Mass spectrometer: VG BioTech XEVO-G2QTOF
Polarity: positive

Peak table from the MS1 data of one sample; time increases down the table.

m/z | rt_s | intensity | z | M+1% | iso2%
169.976 | 398 | 3.1e2 | - | - | -
159.965 | 398 | 3.7e2 | - | - | -
199.991 | 398 | 3.8e2 | - | - | -
158.003 | 399 | 3.8e2 | - | - | -
159.967 | 399 | 4.0e2 | - | - | -
169.978 | 400 | 3.2e2 | - | - | -
171.992 | 400 | 3.7e2 | - | - | -
182.990 | 400 | 3.2e2 | - | - | -
159.962 | 400 | 3.0e2 | - | - | -
182.986 | 401 | 5.2e2 | - | - | -
186.982 | 401 | 2.8e2 | - | - | -
169.981 | 401 | 3.0e2 | - | - | -
227.126 | 401 | 2.9e2 | - | - | -
171.995 | 402 | 2.8e2 | - | - | -
182.985 | 402 | 4.2e2 | - | - | -
137.988 | 402 | 4.2e2 | - | - | -
171.149 | 402 | 3.2e2 | - | - | -
158.006 | 402 | 3.0e2 | - | - | -
156.969 | 402 | 2.8e2 | - | - | -
171.992 | 402 | 2.9e2 | - | - | -
199.988 | 402 | 4.7e2 | - | - | -
158.003 | 402 | 4.1e2 | - | - | -
184.984 | 403 | 3.5e2 | - | - | -
128.953 | 403 | 3.8e2 | - | - | -
182.986 | 403 | 6.6e2 | - | - | -
111.522 | 404 | 4.2e2 | - | - | -
184.986 | 404 | 3.5e2 | - | - | -
169.978 | 405 | 3.6e2 | - | - | -
113.963 | 405 | 3.3e2 | - | - | -
159.965 | 405 | 3.2e2 | - | - | -
199.985 | 405 | 3.9e2 | - | - | -
158.006 | 406 | 3.4e2 | - | - | -
154.993 | 406 | 2.7e2 | - | - | -
199.988 | 406 | 3.9e2 | - | - | -
113.017 | 406 | 3.3e2 | - | - | -
110.522 | 406 | 4.0e2 | - | - | -
171.990 | 406 | 3.0e2 | - | - | -
111.520 | 407 | 4.2e2 | - | - | -
158.002 | 407 | 4.0e2 | - | - | -
176.971 | 407 | 3.5e2 | - | - | -
182.984 | 407 | 4.0e2 | - | - | -
141.958 | 407 | 5.6e2 | - | - | -
111.522 | 408 | 4.1e2 | - | - | -
154.990 | 408 | 4.8e2 | - | - | -
171.152 | 408 | 3.5e2 | - | - | -
199.992 | 408 | 3.6e2 | - | - | -
182.986 | 409 | 4.9e2 | - | - | -
113.964 | 409 | 3.1e2 | - | - | -
169.976 | 409 | 3.6e2 | - | - | -
154.993 | 410 | 3.7e2 | - | - | -
171.993 | 410 | 3.0e2 | - | - | -
184.986 | 410 | 4.2e2 | - | - | -
199.986 | 410 | 3.3e2 | - | - | -
137.989 | 411 | 3.7e2 | - | - | -
137.987 | 411 | 3.5e2 | - | - | -
171.994 | 411 | 4.1e2 | - | - | -
159.969 | 411 | 2.8e2 | - | - | -
158.007 | 411 | 3.3e2 | - | - | -
158.004 | 411 | 3.7e2 | - | - | -
182.989 | 412 | 4.2e2 | - | - | -
171.151 | 412 | 3.1e2 | - | - | -
111.524 | 412 | 3.2e2 | - | - | -
110.521 | 412 | 3.5e2 | - | - | -
141.959 | 413 | 4.8e2 | - | - | -
169.978 | 413 | 3.5e2 | - | - | -
317.053 | 413 | 2.8e2 | - | - | -
139.990 | 413 | 2.8e2 | - | - | -
154.990 | 413 | 4.3e2 | - | - | -
482.219 | 413 | 3.4e2 | - | - | -
169.977 | 414 | 3.9e2 | - | - | -
199.986 | 414 | 4.0e2 | - | - | -
111.521 | 414 | 2.9e2 | - | - | -
110.520 | 414 | 3.4e2 | - | - | -
128.950 | 415 | 4.2e2 | - | - | -
156.967 | 415 | 3.4e2 | - | - | -
111.523 | 416 | 3.8e2 | - | - | -
137.988 | 416 | 2.9e2 | - | - | -
171.149 | 417 | 5.0e2 | - | - | -
154.991 | 417 | 3.6e2 | - | - | -
204.969 | 418 | 3.4e2 | - | - | -
111.522 | 418 | 2.9e2 | - | - | -
199.988 | 418 | 4.5e2 | - | - | -
158.002 | 418 | 3.4e2 | - | - | -
182.986 | 419 | 6.0e2 | - | - | -
169.977 | 419 | 4.5e2 | - | - | -
113.964 | 419 | 3.2e2 | - | - | -
184.985 | 419 | 4.5e2 | - | - | -
137.989 | 419 | 3.2e2 | - | - | -
154.994 | 419 | 3.3e2 | - | - | -
139.989 | 419 | 3.3e2 | - | - | -
110.521 | 419 | 3.1e2 | - | - | -
186.982 | 419 | 2.8e2 | - | - | -
113.016 | 420 | 2.7e2 | - | - | -
228.200 | 420 | 4.1e2 | - | - | -
156.967 | 420 | 3.0e2 | - | - | -
128.953 | 421 | 3.3e2 | - | - | -
171.993 | 421 | 4.5e2 | - | - | -
111.522 | 421 | 3.6e2 | - | - | -
159.964 | 422 | 3.8e2 | - | - | -
113.020 | 422 | 2.7e2 | - | - | -
169.981 | 422 | 3.7e2 | - | - | -
199.990 | 422 | 4.6e2 | - | - | -
111.521 | 422 | 3.5e2 | - | - | -
154.990 | 422 | 4.1e2 | - | - | -
184.987 | 422 | 3.6e2 | - | - | -
228.196 | 422 | 6.4e2 | - | - | -
158.003 | 423 | 4.3e2 | - | - | -
159.960 | 423 | 2.8e2 | - | - | -
113.963 | 423 | 2.9e2 | - | - | -
228.199 | 423 | 4.2e2 | - | - | -
154.993 | 424 | 3.1e2 | - | - | -
141.957 | 424 | 3.4e2 | - | - | -
182.985 | 424 | 5.8e2 | - | - | -
154.990 | 424 | 4.2e2 | - | - | -
156.966 | 424 | 3.4e2 | - | - | -
169.975 | 425 | 3.0e2 | - | - | -
171.150 | 425 | 2.9e2 | - | - | -
171.993 | 425 | 3.6e2 | - | - | -
113.964 | 426 | 4.4e2 | - | - | -
113.961 | 426 | 2.9e2 | - | - | -
110.520 | 427 | 2.8e2 | - | - | -
176.971 | 428 | 3.3e2 | - | - | -
111.524 | 428 | 3.0e2 | - | - | -
184.986 | 428 | 4.9e2 | - | - | -
137.987 | 428 | 3.8e2 | - | - | -
154.990 | 429 | 4.7e2 | - | - | -
139.987 | 429 | 3.4e2 | - | - | -
200.995 | 429 | 2.8e2 | - | - | -
181.122 | 430 | 3.8e2 | - | - | -
113.964 | 430 | 3.1e2 | - | - | -
159.964 | 430 | 3.0e2 | - | - | -
111.521 | 430 | 4.1e2 | - | - | -
154.991 | 431 | 3.7e2 | - | - | -
159.969 | 431 | 2.7e2 | - | - | -
128.950 | 432 | 4.2e2 | - | - | -
110.521 | 433 | 2.8e2 | - | - | -
171.992 | 433 | 3.6e2 | - | - | -
113.015 | 433 | 2.8e2 | - | - | -
159.967 | 433 | 3.2e2 | - | - | -
158.004 | 433 | 3.3e2 | - | - | -
288.290 | 434 | 2.8e2 | - | - | -
113.964 | 434 | 3.2e2 | - | - | -
158.154 | 434 | 3.4e2 | - | - | -
139.989 | 434 | 2.8e2 | - | - | -
141.959 | 435 | 5.5e2 | - | - | -
182.988 | 435 | 3.2e2 | - | - | -
169.976 | 435 | 2.7e2 | - | - | -
110.521 | 436 | 4.5e2 | - | - | -
128.953 | 436 | 3.2e2 | - | - | -
159.962 | 436 | 3.5e2 | - | - | -
139.987 | 437 | 2.9e2 | - | - | -
141.958 | 437 | 4.9e2 | 1 | 14 | 26
158.003 | 437 | 3.0e2 | - | - | -
111.521 | 437 | 4.6e2 | - | - | -
130.008 | 437 | 2.9e2 | - | - | -
113.016 | 437 | 2.9e2 | - | - | -
111.523 | 438 | 3.0e2 | - | - | -
169.977 | 438 | 3.8e2 | - | - | -
184.982 | 438 | 2.9e2 | - | - | -
154.990 | 439 | 3.2e2 | - | - | -
141.001 | 439 | 3.5e2 | - | - | -
156.966 | 439 | 3.3e2 | - | - | -
158.027 | 439 | 6.1e2 | - | - | -
171.992 | 439 | 3.6e2 | - | - | -
182.985 | 439 | 5.2e2 | - | - | -
140.996 | 439 | 4.3e2 | - | - | -
137.987 | 439 | 3.1e2 | - | - | -
154.987 | 439 | 3.4e2 | - | - | -
158.007 | 440 | 4.0e2 | - | - | -
110.522 | 440 | 2.8e2 | - | - | -
156.966 | 440 | 3.0e2 | - | - | -
249.206 | 441 | 3.2e2 | - | - | -
159.962 | 441 | 2.7e2 | - | - | -
110.518 | 441 | 3.2e2 | - | - | -
158.002 | 441 | 4.3e2 | - | - | -
128.951 | 441 | 4.0e2 | - | - | -
199.988 | 442 | 4.5e2 | - | - | -
111.524 | 442 | 2.7e2 | - | - | -
139.988 | 442 | 3.5e2 | - | - | -
109.023 | 443 | 3.2e2 | - | - | -
140.999 | 443 | 2.9e2 | - | - | -
154.992 | 443 | 3.3e2 | - | - | -
171.149 | 443 | 3.1e2 | - | - | -
111.523 | 443 | 3.0e2 | - | - | -
113.964 | 443 | 2.9e2 | - | - | -
112.519 | 443 | 3.7e2 | - | - | -
159.964 | 444 | 2.9e2 | - | - | -
158.000 | 444 | 2.8e2 | - | - | -
182.989 | 445 | 4.0e2 | - | - | -
113.961 | 445 | 2.9e2 | - | - | -
171.994 | 445 | 3.2e2 | - | - | -
139.986 | 445 | 3.1e2 | - | - | -
137.986 | 445 | 2.7e2 | - | - | -
214.091 | 445 | 2.8e2 | - | - | -
111.520 | 446 | 3.1e2 | - | - | -
156.967 | 446 | 3.0e2 | - | - | -
176.970 | 446 | 2.8e2 | - | - | -
159.968 | 446 | 2.8e2 | - | - | -
158.004 | 446 | 3.3e2 | - | - | -
110.522 | 446 | 3.1e2 | - | - | -
199.987 | 446 | 3.7e2 | - | - | -
184.986 | 447 | 6.0e2 | - | - | -
141.959 | 447 | 5.6e2 | - | - | -
113.962 | 447 | 2.8e2 | - | - | -
199.992 | 447 | 4.4e2 | - | - | -
112.519 | 447 | 3.5e2 | - | - | -
137.989 | 447 | 3.4e2 | - | - | -
159.966 | 448 | 3.0e2 | - | - | -
128.950 | 448 | 4.8e2 | - | - | -
182.983 | 448 | 5.1e2 | - | - | -
199.987 | 448 | 5.2e2 | - | - | -
182.986 | 449 | 5.0e2 | - | - | -
137.988 | 449 | 2.8e2 | - | - | -
158.003 | 449 | 3.3e2 | - | - | -
169.975 | 450 | 3.2e2 | - | - | -
169.979 | 450 | 3.6e2 | - | - | -
199.987 | 450 | 4.5e2 | - | - | -
112.519 | 450 | 3.1e2 | - | - | -
159.968 | 451 | 3.0e2 | - | - | -
184.985 | 451 | 4.3e2 | - | - | -
154.990 | 451 | 4.4e2 | - | - | -
110.521 | 451 | 2.9e2 | - | - | -
158.002 | 451 | 4.2e2 | - | - | -
159.960 | 451 | 3.0e2 | - | - | -
111.524 | 451 | 2.9e2 | - | - | -
199.990 | 452 | 3.5e2 | - | - | -
158.005 | 452 | 3.0e2 | - | - | -
110.520 | 452 | 3.2e2 | - | - | -
169.976 | 453 | 3.7e2 | - | - | -
141.959 | 453 | 5.0e2 | - | - | -
159.965 | 453 | 3.0e2 | - | - | -
171.151 | 453 | 2.7e2 | - | - | -
214.090 | 453 | 2.8e2 | - | - | -
199.989 | 454 | 4.1e2 | - | - | -
158.002 | 454 | 3.4e2 | - | - | -
113.963 | 454 | 3.6e2 | - | - | -
169.975 | 454 | 2.8e2 | - | - | -
184.986 | 454 | 5.0e2 | - | - | -
182.983 | 455 | 4.1e2 | - | - | -
169.978 | 455 | 2.9e2 | - | - | -
156.968 | 455 | 2.7e2 | - | - | -
141.956 | 456 | 3.2e2 | - | - | -
182.963 | 456 | 2.7e2 | - | - | -
171.147 | 457 | 3.0e2 | - | - | -
111.522 | 457 | 4.3e2 | - | - | -
169.976 | 457 | 3.9e2 | - | - | -
158.003 | 457 | 3.2e2 | - | - | -
182.986 | 457 | 5.8e2 | - | - | -
110.521 | 458 | 3.6e2 | - | - | -
171.993 | 458 | 3.7e2 | - | - | -
137.990 | 458 | 2.9e2 | - | - | -
111.521 | 459 | 3.7e2 | - | - | -
159.968 | 459 | 2.9e2 | - | - | -
154.991 | 459 | 4.0e2 | - | - | -
158.005 | 459 | 3.1e2 | - | - | -
137.987 | 459 | 3.2e2 | - | - | -
186.978 | 459 | 2.8e2 | - | - | -
184.988 | 459 | 5.4e2 | - | - | -
169.978 | 460 | 2.8e2 | - | - | -
288.294 | 460 | 3.7e2 | - | - | -
154.991 | 460 | 4.9e2 | - | - | -
128.951 | 460 | 3.9e2 | - | - | -
141.959 | 461 | 4.9e2 | - | - | -
223.989 | 461 | 3.2e2 | - | - | -
171.994 | 461 | 4.3e2 | - | - | -
111.524 | 462 | 2.7e2 | - | - | -
159.965 | 462 | 2.7e2 | - | - | -
154.987 | 462 | 2.9e2 | - | - | -
111.521 | 462 | 4.2e2 | - | - | -
241.882 | 462 | 3.0e2 | - | - | -
110.521 | 462 | 4.1e2 | - | - | -
137.986 | 462 | 2.8e2 | - | - | -
113.017 | 462 | 2.8e2 | - | - | -
141.962 | 463 | 3.7e2 | - | - | -
158.003 | 463 | 3.8e2 | - | - | -
199.989 | 463 | 3.6e2 | - | - | -
154.993 | 463 | 4.4e2 | - | - | -
159.963 | 463 | 3.2e2 | - | - | -
169.977 | 463 | 3.0e2 | - | - | -
139.988 | 463 | 3.1e2 | - | - | -
113.964 | 463 | 3.1e2 | - | - | -
112.517 | 463 | 2.9e2 | 1 | 14 | -
130.008 | 464 | 4.1e2 | - | - | -
245.082 | 464 | 3.2e2 | - | - | -
195.995 | 464 | 3.0e2 | - | - | -
111.522 | 464 | 4.8e2 | - | - | -
171.995 | 464 | 2.8e2 | - | - | -
184.989 | 464 | 4.6e2 | - | - | -
156.970 | 465 | 3.1e2 | - | - | -
182.986 | 466 | 5.5e2 | - | - | -
159.967 | 466 | 3.5e2 | - | - | -
195.996 | 466 | 2.9e2 | - | - | -
158.001 | 466 | 3.2e2 | - | - | -
137.989 | 466 | 3.1e2 | - | - | -
171.995 | 467 | 3.5e2 | - | - | -
110.521 | 467 | 3.9e2 | - | - | -
158.004 | 467 | 2.7e2 | - | - | -
130.048 | 467 | 2.7e2 | - | - | -
141.959 | 467 | 5.1e2 | - | - | -
154.991 | 467 | 3.9e2 | - | - | -
111.524 | 467 | 3.7e2 | - | - | -
176.972 | 467 | 3.1e2 | - | - | -
137.987 | 468 | 3.4e2 | - | - | -
171.994 | 468 | 3.5e2 | - | - | -
113.963 | 468 | 2.7e2 | - | - | -
128.950 | 468 | 5.2e2 | - | - | -
186.979 | 468 | 2.8e2 | - | - | -
110.520 | 468 | 3.1e2 | - | - | -
110.524 | 468 | 2.9e2 | - | - | -
177.053 | 469 | 4.3e2 | - | - | -
141.957 | 469 | 5.3e2 | - | - | -
139.988 | 469 | 3.0e2 | - | - | -
112.518 | 469 | 3.1e2 | - | - | -
199.990 | 470 | 5.0e2 | - | - | -
159.966 | 470 | 2.8e2 | - | - | -
137.989 | 470 | 3.2e2 | - | - | -
149.026 | 470 | 3.7e2 | - | - | -
186.985 | 470 | 2.8e2 | - | - | -
110.521 | 470 | 3.8e2 | - | - | -
111.521 | 471 | 4.4e2 | - | - | -
158.006 | 471 | 3.4e2 | - | - | -
171.991 | 471 | 2.8e2 | - | - | -
199.988 | 472 | 4.0e2 | - | - | -
182.984 | 472 | 4.8e2 | - | - | -
182.987 | 472 | 5.8e2 | 1 | 17 | -
154.990 | 473 | 4.5e2 | - | - | -
182.986 | 473 | 6.3e2 | - | - | -
171.992 | 473 | 3.2e2 | - | - | -
169.981 | 473 | 2.8e2 | - | - | -
113.964 | 473 | 3.3e2 | - | - | -
110.524 | 474 | 3.1e2 | - | - | -
169.976 | 475 | 4.5e2 | - | - | -
139.988 | 475 | 3.2e2 | - | - | -
128.951 | 476 | 4.1e2 | - | - | -
141.958 | 476 | 4.9e2 | - | - | -
113.017 | 476 | 4.3e2 | - | - | -
158.005 | 477 | 3.4e2 | - | - | -
154.990 | 477 | 3.9e2 | - | - | -
110.521 | 477 | 3.4e2 | - | - | -
171.994 | 477 | 3.1e2 | - | - | -
195.994 | 477 | 3.0e2 | - | - | -
199.988 | 477 | 4.6e2 | - | - | -
156.966 | 478 | 3.5e2 | - | - | -
112.518 | 478 | 3.0e2 | - | - | -
111.520 | 479 | 4.9e2 | - | - | -
139.988 | 479 | 4.3e2 | - | - | -
186.982 | 479 | 3.2e2 | - | - | -
110.521 | 479 | 3.7e2 | - | - | -
112.519 | 480 | 3.6e2 | - | - | -
169.977 | 480 | 3.3e2 | - | - | -
159.962 | 480 | 3.4e2 | - | - | -
158.003 | 480 | 4.1e2 | - | - | -
128.951 | 481 | 4.6e2 | - | - | -
141.956 | 481 | 3.6e2 | - | - | -
113.964 | 481 | 2.9e2 | - | - | -
158.002 | 481 | 2.9e2 | - | - | -
154.990 | 482 | 4.7e2 | - | - | -
159.964 | 482 | 2.8e2 | - | - | -
128.951 | 483 | 3.9e2 | - | - | -
171.150 | 483 | 2.9e2 | - | - | -
158.005 | 484 | 4.1e2 | - | - | -
182.961 | 484 | 2.7e2 | - | - | -
159.964 | 484 | 3.0e2 | - | - | -
113.964 | 485 | 3.0e2 | - | - | -
131.534 | 485 | 3.0e2 | - | - | -
186.980 | 485 | 2.7e2 | - | - | -
130.964 | 486 | 5.7e2 | - | - | -
199.990 | 486 | 3.4e2 | - | - | -
223.991 | 486 | 2.7e2 | - | - | -
113.016 | 486 | 3.5e2 | - | - | -
182.985 | 486 | 6.3e2 | - | - | -
171.991 | 486 | 2.8e2 | - | - | -
159.966 | 486 | 3.6e2 | - | - | -
139.987 | 486 | 3.5e2 | - | - | -
128.950 | 486 | 3.1e2 | - | - | -
156.964 | 486 | 2.9e2 | - | - | -
110.521 | 487 | 3.3e2 | - | - | -
171.994 | 487 | 3.9e2 | - | - | -
130.008 | 487 | 2.9e2 | - | - | -
139.986 | 488 | 3.2e2 | - | - | -
112.517 | 488 | 3.6e2 | - | - | -
159.963 | 488 | 2.8e2 | - | - | -
137.987 | 488 | 3.4e2 | - | - | -
111.521 | 488 | 5.6e2 | - | - | -
154.993 | 489 | 2.7e2 | - | - | -
109.023 | 489 | 2.9e2 | - | - | -
110.521 | 489 | 3.3e2 | - | - | -
199.988 | 490 | 4.0e2 | - | - | -
111.525 | 490 | 3.8e2 | - | - | -
171.147 | 490 | 3.4e2 | - | - | -
159.968 | 490 | 2.9e2 | - | - | -
130.969 | 490 | 4.8e2 | 1 | 17 | -
128.952 | 490 | 3.2e2 | - | - | -
184.982 | 492 | 4.7e2 | - | - | -
109.023 | 492 | 3.1e2 | - | - | -
169.978 | 492 | 3.5e2 | - | - | -
137.989 | 492 | 2.8e2 | - | - | -
113.016 | 492 | 2.8e2 | - | - | -
171.992 | 493 | 2.7e2 | - | - | -
141.959 | 493 | 6.3e2 | - | - | -
